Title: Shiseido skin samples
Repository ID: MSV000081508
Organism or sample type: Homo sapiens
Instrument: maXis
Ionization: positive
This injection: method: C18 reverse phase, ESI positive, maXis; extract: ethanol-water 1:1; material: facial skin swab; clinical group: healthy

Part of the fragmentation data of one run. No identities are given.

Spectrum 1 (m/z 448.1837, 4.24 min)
98.977 (I=19) 103.075 (I=36) 166.060 (I=23) 190.170 (I=19) 190.992 (I=18) 232.993 (I=28) 262.917 (I=19) 272.924 (I=19) 284.046 (I=23) 358.851 (I=23) 360.162 (I=19) 392.485 (I=20) 397.864 (I=21) 405.216 (I=18) 411.956 (I=20) 441.935 (I=22) 445.286 (I=20) 448.187 (I=100)

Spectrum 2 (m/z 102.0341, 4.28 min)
79.017 (I=35) 84.962 (I=100) 88.001 (I=10) 88.025 (I=45) 88.047 (I=4) 92.016 (I=18) 97.029 (I=63)

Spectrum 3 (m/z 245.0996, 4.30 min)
124.086 (I=7) 159.001 (I=9) 184.108 (I=5) 230.928 (I=6) 245.100 (I=100)

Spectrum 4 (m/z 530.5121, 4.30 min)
133.088 (I=100) 166.092 (I=20) 177.113 (I=28) 228.796 (I=25) 253.161 (I=20) 299.925 (I=21) 303.107 (I=21) 377.348 (I=22) 394.701 (I=19) 466.310 (I=20) 489.500 (I=21) 496.777 (I=20) 498.492 (I=20) 507.488 (I=22) 517.001 (I=21) 519.010 (I=48) 524.537 (I=26) 524.847 (I=22)

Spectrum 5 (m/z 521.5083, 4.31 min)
89.063 (I=33) 133.087 (I=34) 147.100 (I=33) 239.143 (I=20) 240.147 (I=21) 242.108 (I=20) 333.392 (I=21) 381.809 (I=22) 429.281 (I=21) 495.278 (I=27) 498.491 (I=100) 499.001 (I=30) 500.270 (I=32) 507.443 (I=23) 507.495 (I=94) 509.290 (I=20) 519.292 (I=21) 519.339 (I=22)

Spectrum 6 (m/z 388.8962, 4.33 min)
190.053 (I=46) 261.140 (I=51) 314.844 (I=86) 316.850 (I=98) 319.775 (I=43) 329.879 (I=45) 329.977 (I=53) 350.880 (I=68) 351.867 (I=53) 352.853 (I=86) 353.863 (I=45) 360.363 (I=46) 360.854 (I=48) 368.880 (I=94) 369.874 (I=81) 370.880 (I=100) 372.874 (I=62) 386.888 (I=63)

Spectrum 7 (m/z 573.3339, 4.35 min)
87.046 (I=7) 89.060 (I=14) 117.091 (I=12) 124.079 (I=6) 133.086 (I=13) 177.111 (I=15) 206.138 (I=6) 256.886 (I=7) 277.101 (I=6) 309.193 (I=6) 310.914 (I=16) 323.198 (I=6) 395.222 (I=6) 570.324 (I=18) 570.819 (I=9) 570.855 (I=10) 571.351 (I=15) 573.333 (I=100)

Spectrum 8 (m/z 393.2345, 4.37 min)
177.115 (I=13) 247.080 (I=16) 247.122 (I=9) 249.094 (I=8) 268.144 (I=8) 297.170 (I=13) 325.212 (I=9) 326.185 (I=7) 335.187 (I=27) 345.171 (I=8) 352.809 (I=8) 353.879 (I=9) 361.154 (I=8) 364.712 (I=9) 372.664 (I=9) 382.199 (I=9) 391.454 (I=8) 393.234 (I=100)

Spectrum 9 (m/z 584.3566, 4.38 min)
87.046 (I=32) 124.080 (I=41) 133.087 (I=100) 147.100 (I=78) 149.056 (I=32) 173.096 (I=30) 196.131 (I=32) 205.150 (I=39) 242.935 (I=41) 261.075 (I=35) 267.844 (I=33) 275.156 (I=28) 314.844 (I=29) 349.392 (I=38) 360.371 (I=33) 407.874 (I=41) 473.486 (I=28) 556.279 (I=30)

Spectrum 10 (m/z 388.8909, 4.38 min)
147.102 (I=28) 212.108 (I=27) 213.111 (I=26) 252.859 (I=26) 254.881 (I=31) 255.082 (I=28) 296.845 (I=27) 306.859 (I=35) 310.908 (I=29) 316.858 (I=81) 328.929 (I=48) 354.190 (I=29) 354.886 (I=24) 368.873 (I=36) 370.886 (I=47) 386.879 (I=26) 387.232 (I=44) 388.893 (I=100)

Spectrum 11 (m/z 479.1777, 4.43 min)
133.089 (I=75) 177.110 (I=80) 202.095 (I=54) 213.064 (I=64) 235.168 (I=89) 248.972 (I=54) 289.020 (I=58) 306.364 (I=57) 333.135 (I=73) 349.872 (I=64) 385.372 (I=55) 396.792 (I=58) 438.226 (I=57) 440.179 (I=94) 440.688 (I=54) 441.196 (I=100) 453.333 (I=54) 471.348 (I=88)

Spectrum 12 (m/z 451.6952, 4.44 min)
146.091 (I=37) 177.112 (I=51) 180.102 (I=38) 232.992 (I=60) 252.128 (I=46) 255.017 (I=36) 280.938 (I=80) 297.900 (I=47) 334.669 (I=39) 340.193 (I=50) 356.345 (I=39) 422.185 (I=44) 431.172 (I=39) 434.718 (I=37) 439.842 (I=41) 440.190 (I=100) 449.259 (I=52) 449.883 (I=45)

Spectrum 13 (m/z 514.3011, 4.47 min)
89.064 (I=6) 103.075 (I=30) 137.136 (I=5) 145.081 (I=5) 145.123 (I=5) 162.109 (I=5) 203.135 (I=5) 262.120 (I=6) 290.892 (I=5) 336.680 (I=5) 339.226 (I=5) 376.100 (I=5) 465.473 (I=5) 500.488 (I=5) 511.305 (I=11) 511.828 (I=8) 512.323 (I=6) 514.302 (I=100)

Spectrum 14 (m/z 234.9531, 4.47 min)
145.023 (I=33) 147.100 (I=29) 198.928 (I=17) 198.946 (I=33) 207.047 (I=25) 211.063 (I=26) 216.937 (I=23) 217.953 (I=22) 234.951 (I=100)

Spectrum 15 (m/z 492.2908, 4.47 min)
103.077 (I=16) 133.086 (I=36) 177.114 (I=11) 180.110 (I=11) 183.116 (I=11) 217.127 (I=11) 230.927 (I=11) 231.136 (I=16) 232.934 (I=12) 395.689 (I=10) 410.841 (I=11) 451.918 (I=12) 471.326 (I=11) 479.102 (I=12) 489.300 (I=18) 490.304 (I=13) 490.775 (I=20) 492.289 (I=100)

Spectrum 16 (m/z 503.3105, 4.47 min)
103.075 (I=80) 173.097 (I=65) 177.114 (I=100) 205.089 (I=50) 228.150 (I=52) 243.119 (I=67) 261.166 (I=57) 274.188 (I=58) 360.379 (I=60) 368.883 (I=64) 371.811 (I=49) 375.376 (I=51) 390.812 (I=58) 390.855 (I=50) 392.817 (I=51) 423.109 (I=54) 446.846 (I=64) 485.939 (I=61)

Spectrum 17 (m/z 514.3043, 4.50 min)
101.061 (I=9) 103.073 (I=19) 121.080 (I=11) 133.088 (I=17) 190.127 (I=10) 217.124 (I=11) 299.905 (I=10) 301.903 (I=9) 330.373 (I=9) 360.995 (I=10) 385.789 (I=11) 389.902 (I=12) 391.832 (I=11) 412.823 (I=9) 431.228 (I=10) 511.098 (I=12) 511.292 (I=11) 514.304 (I=100)

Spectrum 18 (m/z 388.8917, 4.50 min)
192.953 (I=26) 243.872 (I=30) 267.190 (I=30) 295.862 (I=27) 298.838 (I=39) 314.855 (I=47) 315.846 (I=29) 332.846 (I=33) 341.843 (I=27) 342.679 (I=31) 350.880 (I=30) 352.865 (I=37) 368.890 (I=59) 369.869 (I=31) 379.890 (I=28) 386.203 (I=30) 386.905 (I=42) 388.894 (I=100)

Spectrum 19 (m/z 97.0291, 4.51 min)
78.999 (I=40) 97.028 (I=100)

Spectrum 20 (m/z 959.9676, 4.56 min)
209.076 (I=9) 217.046 (I=7) 365.133 (I=10) 408.111 (I=8) 582.136 (I=9) 622.538 (I=7) 667.201 (I=7) 698.731 (I=11) 734.281 (I=10) 770.669 (I=8) 771.625 (I=9) 822.140 (I=7) 823.649 (I=8) 830.295 (I=8) 874.259 (I=7) 877.955 (I=7) 918.179 (I=8) 959.968 (I=100)

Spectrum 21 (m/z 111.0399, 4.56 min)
79.018 (I=100) 88.023 (I=58) 91.026 (I=79) 92.064 (I=14) 97.029 (I=52) 99.013 (I=50) 100.029 (I=95)

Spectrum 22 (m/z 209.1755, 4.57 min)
84.095 (I=20) 97.098 (I=13) 98.096 (I=14) 110.104 (I=23) 114.106 (I=23) 130.098 (I=17) 144.105 (I=29) 146.118 (I=20) 155.922 (I=23) 165.045 (I=28) 172.104 (I=30) 173.936 (I=28) 190.107 (I=100) 190.132 (I=45) 193.121 (I=26) 194.904 (I=15) 205.164 (I=14) 207.103 (I=31)

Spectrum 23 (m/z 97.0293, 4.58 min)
78.997 (I=100)

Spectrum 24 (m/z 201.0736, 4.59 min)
109.099 (I=8) 163.961 (I=2) 164.975 (I=6) 174.947 (I=7) 182.899 (I=5) 182.980 (I=5) 183.977 (I=4) 184.016 (I=5) 184.964 (I=5) 185.061 (I=6) 191.944 (I=7) 201.075 (I=100)

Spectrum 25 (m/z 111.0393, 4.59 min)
79.019 (I=100) 88.024 (I=19) 97.028 (I=40) 99.966 (I=5) 105.981 (I=4)

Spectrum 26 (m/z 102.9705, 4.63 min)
79.018 (I=22) 84.961 (I=100) 88.025 (I=25) 97.027 (I=19) 101.022 (I=17) 102.972 (I=16)

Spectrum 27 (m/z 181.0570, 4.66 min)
121.011 (I=79) 130.012 (I=42) 141.015 (I=58) 141.954 (I=8) 143.993 (I=70) 147.032 (I=17) 157.032 (I=73) 162.004 (I=100) 165.006 (I=44) 168.059 (I=77) 177.169 (I=54)

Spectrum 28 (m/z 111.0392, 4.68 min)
79.017 (I=36) 88.024 (I=100) 91.027 (I=65) 97.025 (I=14) 100.033 (I=74)

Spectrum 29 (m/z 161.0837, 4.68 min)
84.956 (I=19) 97.970 (I=16) 108.042 (I=13) 124.967 (I=3) 125.986 (I=23) 131.973 (I=12) 138.989 (I=37) 143.996 (I=100) 148.026 (I=14)

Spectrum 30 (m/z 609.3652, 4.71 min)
103.076 (I=4) 133.085 (I=4) 147.099 (I=3) 177.108 (I=2) 221.132 (I=3) 292.908 (I=3) 341.864 (I=2) 362.835 (I=3) 395.156 (I=2) 439.187 (I=4) 484.246 (I=2) 563.399 (I=3) 565.298 (I=3) 566.277 (I=4) 606.882 (I=6) 607.349 (I=2) 607.391 (I=4) 609.363 (I=100)
